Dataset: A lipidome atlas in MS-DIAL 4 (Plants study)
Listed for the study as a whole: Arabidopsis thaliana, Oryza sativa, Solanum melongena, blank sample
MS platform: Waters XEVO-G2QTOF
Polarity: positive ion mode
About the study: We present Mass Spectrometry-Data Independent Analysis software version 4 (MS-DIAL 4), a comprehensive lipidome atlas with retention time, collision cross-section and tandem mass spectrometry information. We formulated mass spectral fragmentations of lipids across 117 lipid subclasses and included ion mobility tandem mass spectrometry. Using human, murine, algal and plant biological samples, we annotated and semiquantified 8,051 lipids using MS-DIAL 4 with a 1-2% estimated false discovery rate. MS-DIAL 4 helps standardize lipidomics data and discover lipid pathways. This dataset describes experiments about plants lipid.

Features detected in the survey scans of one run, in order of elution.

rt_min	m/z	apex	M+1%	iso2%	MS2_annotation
0.24	310.164	4.1e4	19	-	C16H24NO5 [M]+
0.24	184.082	3.8e3	-	-
0.26	146.064	8.4e4	8	4
0.26	130.160	1.9e4	-	-
0.26	259.022	1.3e4	-	-
0.26	579.168	1.0e4	33	6	Kaempferitrin, C27H30O14 [M+H]+
0.26	118.087	7.2e3	-	-
0.26	132.048	7.0e3	-	-
0.26	425.157	6.7e3	-	-
0.26	104.108	6.4e3	-	-
0.26	129.038	4.8e3	-	-
0.26	291.086	4.5e3	-	-
0.26	433.114	4.1e3	-	-
0.29	164.020	3.5e4	-	-
0.29	202.126	1.7e4	-	-
0.29	207.137	5.5e3	15	-
0.29	238.092	3.3e3	-	-
0.29	319.114	2.8e3	-	-
0.33	178.036	5.3e5	-	-	sulforaphane, C6H11NOS2 [M+H]+
0.33	114.038	1.2e5	6	-
0.33	180.032	4.9e4	9	-
0.33	192.052	4.1e4	10	-
0.33	119.053	7.3e3	-	-
0.33	144.048	5.4e3	-	-
0.33	303.052	3.7e3	-	-
0.33	197.118	3.4e3	-	-
0.33	631.275	3.1e3	-	-
0.36	171.149	8.5e3	-	-
0.36	225.149	3.9e3	26	-
0.39	220.083	2.2e4	9	10
0.45	234.098	9.4e4	13	10
0.47	177.056	5.9e3	15	-
0.48	199.180	2.8e3	9	-
0.49	199.134	4.9e3	13	-
0.63	225.196	6.0e3	18	6
0.65	432.238	7.3e3	-	-
0.68	415.211	1.7e4	28	5
0.87	293.211	7.1e3	21	-
0.91	227.165	1.2e4	-	-
0.93	234.092	2.7e3	-	-
0.96	452.321	4.2e3	-	-
1.12	599.408	3.3e3	57	-
1.18	220.113	2.6e4	17	2	C16H14N+
1.19	221.115	4.4e3	10	-
1.20	219.105	2.9e3	-	-
1.24	316.284	4.6e3	23	-
1.30	149.024	1.2e5	8	-
1.30	279.159	1.2e5	18	3	C16H23O4+
1.30	205.087	5.9e4	14	2	C12H13O3+
1.30	265.144	1.4e4	15	-	C15H21O4+
1.30	209.082	8.7e3	-	-
1.30	301.141	5.8e3	-	-
1.30	191.072	4.9e3	9	-
1.30	167.034	3.6e3	-	-
1.35	792.488	1.8e4	46	-
1.35	775.461	3.7e3	38	-
1.38	518.323	4.0e3	32	-
1.39	417.336	6.4e3	30	4
1.39	982.569	3.8e3	55	-
1.46	318.300	7.3e3	18	-
1.48	347.219	4.3e3	17	8
1.50	325.237	1.4e4	18	3
1.50	409.273	1.1e4	30	7
1.50	342.264	4.8e3	23	-
1.50	233.190	4.7e3	19	-
1.55	532.349	3.5e3	-	-
1.57	583.414	7.4e3	46	-
1.64	820.520	9.7e3	48	-
1.66	520.339	7.7e3	31	-
1.69	736.532	9.8e3	-	-
1.70	409.274	5.4e3	33	-
1.70	737.536	4.3e3	26	-
1.72	619.429	2.8e3	23	-
1.73	618.428	6.3e3	-	-
1.80	504.324	5.6e3	28	-
1.82	1045.320	1.6e4	17	-
1.82	1045.824	1.0e4	-	-
1.82	1044.817	5.9e3	-	-
1.83	1045.073	1.4e4	114	-
1.83	1048.826	4.1e3	97	-
1.83	1049.069	4.1e3	-	-
1.84	1048.574	3.5e3	103	-
1.87	496.339	1.6e4	23	3	LPC 16:0, C24H50NO7P [M+H]+
1.93	1041.326	3.2e4	66	-
1.93	1041.075	2.9e4	99	-
1.93	1040.823	1.3e4	-	-
1.94	1044.829	8.7e3	76	-
1.94	1044.582	7.5e3	114	-
1.96	393.278	7.8e3	17	-
1.98	353.268	9.5e4	24	4
1.98	370.294	5.3e4	24	-
1.98	375.251	3.9e4	25	3
1.98	261.221	2.2e4	20	-
1.98	335.258	8.1e3	-	-
1.98	243.211	6.0e3	16	-
1.98	384.311	4.5e3	-	-
1.98	391.221	3.8e3	18	-
2.05	619.433	1.8e4	33	8
2.05	618.427	1.6e4	-	-
2.09	259.206	3.8e3	-	-
